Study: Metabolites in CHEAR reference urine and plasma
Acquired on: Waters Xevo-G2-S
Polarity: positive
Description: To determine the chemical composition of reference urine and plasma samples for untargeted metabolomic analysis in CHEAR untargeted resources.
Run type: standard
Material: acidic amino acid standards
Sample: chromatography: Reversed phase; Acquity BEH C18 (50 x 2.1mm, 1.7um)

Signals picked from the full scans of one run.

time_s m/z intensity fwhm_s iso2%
274 171.150 2.9e2 9 -
275 186.954 9.7e2 36 -
275 372.067 8.2e2 5 -
275 311.992 7.1e2 18 -
275 141.984 3.7e2 5 -
275 364.018 3.3e2 8 -
275 570.071 3.0e2 7 -
275 266.926 2.3e2 7 -
276 274.999 3.2e2 11 -
276 255.009 2.7e2 7 -
276 337.118 2.6e2 7 -
276 313.002 2.3e2 8 -
277 143.997 1.1e3 14 -
277 502.116 6.8e2 18 -
277 178.133 5.5e2 6 -
277 280.101 5.4e2 9 -
277 601.008 4.2e2 7 -
278 254.053 1.0e3 9 -
278 186.957 9.8e2 10 -
278 182.997 6.0e2 8 -
278 359.067 5.1e2 11 -
278 236.939 5.1e2 13 -
278 251.073 4.8e2 11 -
278 272.044 4.7e2 5 -
278 194.531 4.1e2 13 -
278 184.989 3.8e2 10 -
278 139.995 3.6e2 13 -
278 168.016 3.0e2 20 -
278 98.513 2.7e2 10 -
278 159.966 2.6e2 10 -
278 187.042 2.2e2 6 -
278 601.043 2.1e2 7 -
279 279.078 1.1e3 10 -
279 172.111 9.3e2 10 -
279 111.021 8.5e2 23 -
279 104.110 6.5e2 8 -
279 157.085 5.8e2 12 -
279 585.056 4.5e2 6 -
279 171.993 4.3e2 6 -
279 140.067 3.7e2 11 -
